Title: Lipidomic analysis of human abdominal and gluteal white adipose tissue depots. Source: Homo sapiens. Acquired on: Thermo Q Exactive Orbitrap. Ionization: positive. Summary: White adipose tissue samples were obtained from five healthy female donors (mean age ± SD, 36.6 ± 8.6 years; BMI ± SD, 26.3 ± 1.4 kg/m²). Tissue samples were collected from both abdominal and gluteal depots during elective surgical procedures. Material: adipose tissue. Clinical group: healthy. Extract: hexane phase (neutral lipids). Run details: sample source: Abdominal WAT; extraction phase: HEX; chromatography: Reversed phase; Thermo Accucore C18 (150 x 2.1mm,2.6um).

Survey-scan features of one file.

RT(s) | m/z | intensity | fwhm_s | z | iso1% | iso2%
1957 | 935.8073 | 2.4e5 | 16 | - | - | -
1957 | 678.9037 | 2.4e5 | 11 | - | - | -
1957 | 406.9536 | 2.3e5 | 19 | - | - | -
1957 | 304.1549 | 2.1e5 | 354 | - | - | -
1957 | 746.8911 | 2.0e5 | 11 | - | - | -
1957 | 284.3318 | 1.9e5 | 21 | - | - | -
1957 | 257.1367 | 1.9e5 | 32 | - | - | -
1957 | 317.1155 | 1.8e5 | 29 | - | - | -
1957 | 294.2410 | 1.8e5 | 27 | - | - | -
1957 | 600.8857 | 1.8e5 | 13 | - | - | -
1957 | 261.1109 | 1.7e5 | 196 | - | - | -
1957 | 457.2773 | 1.4e5 | 45 | - | - | -
1957 | 331.2099 | 1.1e5 | 19 | - | - | -
1957 | 315.1787 | 1.1e5 | 27 | - | - | -
1960 | 446.8887 | 1.3e6 | 11 | - | - | -
1960 | 378.9010 | 9.0e5 | 11 | - | - | -
1960 | 514.8765 | 8.8e5 | 11 | - | - | -
1960 | 582.8638 | 7.5e5 | 11 | - | - | -
1960 | 650.8514 | 5.4e5 | 11 | - | - | -
1960 | 718.8388 | 4.5e5 | 11 | - | - | -
1960 | 786.8262 | 4.5e5 | 11 | - | - | -
1960 | 854.8136 | 3.2e5 | 11 | - | - | -
1960 | 310.9134 | 2.8e5 | 8 | - | - | -
1960 | 812.8333 | 2.7e5 | 11 | - | - | -
1960 | 980.7703 | 2.6e5 | 11 | - | - | -
1960 | 399.1790 | 2.4e5 | 13 | - | - | -
1960 | 739.8356 | 2.1e5 | 11 | - | - | -
1960 | 990.7884 | 2.0e5 | 8 | - | - | -
1960 | 841.8176 | 1.8e5 | 8 | - | - | -
1960 | 261.1314 | 9.5e4 | 16 | - | - | -
1963 | 300.8960 | 1.4e6 | 16 | - | - | -
1963 | 436.8715 | 1.2e6 | 16 | - | - | -
1963 | 368.8836 | 1.2e6 | 19 | - | - | -
1963 | 504.8593 | 1.0e6 | 16 | - | - | -
1963 | 572.8470 | 7.5e5 | 13 | - | - | -
1963 | 640.8344 | 6.7e5 | 13 | - | - | -
1963 | 708.8218 | 5.3e5 | 13 | - | - | -
1963 | 776.8090 | 5.0e5 | 13 | - | - | -
1963 | 844.7964 | 3.9e5 | 13 | - | - | -
1963 | 272.9451 | 3.7e5 | 24 | - | - | -
1963 | 912.7830 | 3.2e5 | 11 | - | - | -
1963 | 340.9307 | 1.9e5 | 77 | - | - | -
1963 | 476.9083 | 1.9e5 | 24 | - | - | -
1963 | 520.8332 | 1.4e5 | 13 | - | - | -
1963 | 452.8456 | 1.1e5 | 16 | - | - | -
1963 | 724.7954 | 8.4e4 | 11 | - | - | -
1965 | 544.8955 | 1.7e5 | 21 | - | - | -
1965 | 612.8833 | 1.5e5 | 19 | - | - | -
1965 | 816.8447 | 1.2e5 | 16 | - | - | -
1965 | 680.8707 | 1.2e5 | 13 | - | - | -
1965 | 314.0982 | 9.4e4 | 11 | - | - | -
1968 | 408.9205 | 2.4e5 | 24 | - | - | -
1968 | 714.7788 | 1.2e5 | 13 | - | - | -
1968 | 292.1721 | 1.0e5 | 19 | - | - | -
1968 | 252.1602 | 9.2e4 | 33 | - | - | -
1968 | 782.7690 | 8.2e4 | 11 | - | - | -
1968 | 385.8740 | 5.3e4 | 16 | - | - | -
1971 | 442.8282 | 2.6e5 | 16 | - | - | -
1971 | 510.8162 | 2.2e5 | 16 | - | - | -
1971 | 578.8039 | 1.7e5 | 13 | - | - | -
1971 | 550.8529 | 1.2e5 | 16 | - | - | -
1971 | 482.8654 | 1.2e5 | 16 | - | - | -
1971 | 646.7902 | 1.1e5 | 13 | - | - | -
1971 | 618.8405 | 9.6e4 | 13 | - | - | -
1971 | 686.8268 | 7.9e4 | 11 | - | - | -
1971 | 652.7482 | 6.7e4 | 16 | - | - | -
1971 | 638.4062 | 5.7e4 | 38 | - | - | -
1971 | 629.5996 | 5.2e4 | 24 | - | - | -
1971 | 317.8865 | 4.8e4 | 16 | - | - | -
1971 | 255.0638 | 4.3e4 | 13 | - | - | -
1973 | 306.8526 | 4.0e5 | 19 | - | - | -
1973 | 374.8403 | 2.7e5 | 19 | - | - | -
1973 | 346.8894 | 1.5e5 | 22 | - | - | -
1973 | 414.8777 | 1.5e5 | 19 | - | - | -
1973 | 492.8859 | 1.4e5 | 19 | - | - | -
1973 | 426.8026 | 1.2e5 | 16 | - | - | -
1973 | 566.8302 | 1.2e5 | 19 | - | - | -
1973 | 254.1395 | 1.1e5 | 46 | - | - | -
1973 | 634.8180 | 1.0e5 | 11 | - | - | -
1973 | 516.7727 | 7.7e4 | 11 | - | - | -
1973 | 448.7847 | 7.7e4 | 16 | - | - | -
1973 | 488.8220 | 6.9e4 | 11 | - | - | -
1973 | 647.0109 | 6.3e4 | 22 | - | - | -
1973 | 322.8266 | 6.0e4 | 13 | - | - | -
1973 | 593.5456 | 5.6e4 | 84 | - | - | -
1973 | 602.9846 | 5.2e4 | 16 | - | - | -
1973 | 844.7382 | 4.8e4 | 11 | - | - | -
1973 | 571.7000 | 4.4e4 | 27 | - | - | -
1973 | 673.8275 | 4.1e4 | 14 | - | - | -
1976 | 284.8706 | 3.1e5 | 24 | - | - | -
1976 | 424.8981 | 2.1e5 | 24 | - | - | -
1976 | 430.8547 | 2.0e5 | 24 | - | - | -
1976 | 278.9016 | 1.5e5 | 27 | - | - | -
1976 | 404.8205 | 1.4e5 | 19 | - | - | -
1976 | 498.8424 | 1.4e5 | 19 | - | - | -
1976 | 352.8460 | 1.1e5 | 22 | - | - | -
1976 | 572.7867 | 7.2e4 | 16 | - | - | -
1976 | 622.8963 | 7.0e4 | 114 | - | - | -
1976 | 638.2057 | 6.6e4 | 30 | - | - | -
1976 | 664.8219 | 6.6e4 | 60 | - | - | -
1976 | 647.2113 | 6.6e4 | 24 | - | - | -
1976 | 420.8348 | 6.3e4 | 14 | - | - | -
1976 | 664.6208 | 6.3e4 | 41 | - | - | -
1976 | 682.2318 | 5.9e4 | 38 | - | - | -
1976 | 699.8420 | 5.7e4 | 43 | - | - | -
1976 | 682.4323 | 5.6e4 | 62 | - | - | -
1976 | 673.4272 | 5.6e4 | 43 | - | - | -
1976 | 700.0427 | 5.3e4 | 68 | - | - | -
1976 | 571.5325 | 5.2e4 | 27 | - | - | -
1976 | 691.2375 | 4.8e4 | 49 | - | - | -
1976 | 743.8690 | 4.6e4 | 25 | - | - | -
1976 | 664.4207 | 4.6e4 | 30 | - | - | -
1976 | 655.6148 | 4.3e4 | 11 | - | - | -
1976 | 673.6273 | 4.3e4 | 33 | - | - | -
1979 | 262.8887 | 2.2e5 | 30 | - | - | -
1979 | 382.8382 | 1.3e5 | 22 | - | - | -
1979 | 436.8111 | 1.3e5 | 25 | - | - | -
1979 | 504.7991 | 1.0e5 | 19 | - | - | -
1979 | 656.0165 | 5.1e4 | 38 | - | - | -
1979 | 538.8791 | 5.1e4 | 16 | - | - | -
1979 | 510.7554 | 4.8e4 | 14 | - | - | -
1979 | 606.8669 | 4.8e4 | 11 | - | - | -
1979 | 726.4593 | 4.6e4 | 41 | - | - | -
1979 | 261.0930 | 4.4e4 | 114 | - | - | -
1979 | 717.6534 | 4.3e4 | 51 | - | - | -
1979 | 578.7429 | 4.2e4 | 14 | - | - | -
1982 | 476.8488 | 7.2e4 | 27 | - | - | -
1982 | 615.5586 | 7.2e4 | 49 | - | - | -
1982 | 630.5658 | 6.2e4 | 87 | - | - | -
1982 | 544.8360 | 6.0e4 | 19 | - | - | -
1982 | 655.8165 | 5.8e4 | 43 | - | - | -
1982 | 690.8353 | 5.8e4 | 30 | - | - | -
1982 | 578.8704 | 5.7e4 | 27 | - | - | -
1982 | 330.8636 | 5.7e4 | 22 | - | - | -
1982 | 270.9718 | 5.3e4 | 30 | - | - | -
1982 | 628.8003 | 5.2e4 | 19 | - | - | -
1982 | 652.2472 | 5.0e4 | 38 | - | - | -
1982 | 659.7516 | 4.9e4 | 73 | - | - | -
1982 | 644.9093 | 4.5e4 | 30 | - | - | -
1982 | 550.7923 | 3.9e4 | 14 | - | - | -
1982 | 708.8484 | 3.8e4 | 52 | - | - | -
1982 | 446.8287 | 3.6e4 | 14 | - | - | -
1984 | 368.8232 | 2.2e5 | 30 | - | - | -
1984 | 346.8412 | 1.1e5 | 43 | - | - | -
1984 | 402.9036 | 1.0e5 | 54 | - | - | -
1984 | 470.8920 | 7.7e4 | 27 | - | - | -
1984 | 408.8610 | 7.7e4 | 30 | - | - | -
1984 | 498.7821 | 6.6e4 | 52 | - | - | -
1984 | 623.0632 | 5.8e4 | 60 | - | - | -
1984 | 566.7699 | 5.7e4 | 27 | - | - | -
1984 | 601.0505 | 5.4e4 | 65 | - | - | -
1984 | 482.8050 | 5.0e4 | 16 | - | - | -
1984 | 726.2586 | 4.7e4 | 25 | - | - | -
1984 | 540.7349 | 3.8e4 | 11 | - | - | -
1984 | 634.7570 | 3.7e4 | 11 | - | - | -
1984 | 310.2101 | 3.2e4 | 46 | - | - | -
1984 | 447.8450 | 3.1e4 | 14 | - | - | -
1984 | 793.6763 | 2.9e4 | 30 | - | - | -
1984 | 453.8012 | 2.9e4 | 11 | - | - | -
1984 | 314.2415 | 2.8e4 | 38 | - | - | -
1987 | 334.9157 | 1.1e5 | 81 | - | - | -
1987 | 420.7842 | 7.5e4 | 27 | - | - | -
1987 | 398.8028 | 6.9e4 | 35 | - | - | -
1987 | 326.9859 | 5.7e4 | 70 | - | - | -
1987 | 378.8409 | 4.3e4 | 71 | - | - | -
1987 | 606.8055 | 4.3e4 | 35 | - | - | -
1990 | 608.2208 | 6.6e4 | 71 | 3 | 63 | -
1990 | 593.7129 | 5.5e4 | 62 | - | - | -
1990 | 645.0764 | 4.9e4 | 81 | - | - | -
1990 | 615.8930 | 4.0e4 | 68 | - | - | -
1990 | 272.2309 | 3.3e4 | 43 | - | - | -
1990 | 690.7711 | 3.3e4 | 27 | - | - | -
1990 | 341.8623 | 3.2e4 | 11 | - | - | -
1990 | 766.6208 | 3.0e4 | 54 | - | - | -
1992 | 615.7259 | 8.3e4 | 33 | - | - | -
1992 | 300.0249 | 5.9e4 | 68 | - | - | -
1992 | 637.5706 | 5.5e4 | 54 | - | - | -
1992 | 264.9673 | 3.4e4 | 14 | - | - | -
1992 | 400.9298 | 3.2e4 | 22 | - | - | -
1992 | 515.4152 | 3.2e4 | 22 | - | - | -
1992 | 544.3877 | 2.9e4 | 19 | - | - | -
1995 | 417.8480 | 4.5e4 | 24 | - | - | -
1995 | 579.0374 | 4.4e4 | 43 | - | - | -
1995 | 622.7289 | 3.7e4 | 27 | 2 | 113 | -
1995 | 310.8529 | 3.6e4 | 81 | - | - | -
1995 | 628.7400 | 3.3e4 | 27 | - | - | -
1998 | 430.7940 | 1.2e5 | 73 | - | - | -
1998 | 307.9548 | 5.8e4 | 62 | - | - | -
1998 | 532.8624 | 4.7e4 | 52 | - | - | -
1998 | 313.9113 | 4.6e4 | 38 | - | - | -
1998 | 279.0330 | 4.3e4 | 95 | - | - | -
1998 | 752.8741 | 4.3e4 | 30 | - | - | -
1998 | 357.9558 | 4.1e4 | 57 | - | - | -
1998 | 667.0892 | 4.0e4 | 22 | - | - | -
1998 | 315.9087 | 3.8e4 | 46 | - | - | -
1998 | 836.7359 | 3.4e4 | 33 | - | - | -
1998 | 614.5041 | 3.1e4 | 30 | - | - | -
1998 | 314.2334 | 3.0e4 | 87 | - | - | -
2001 | 292.9428 | 5.3e4 | 65 | - | - | -
2001 | 338.9118 | 5.2e4 | 79 | - | - | -
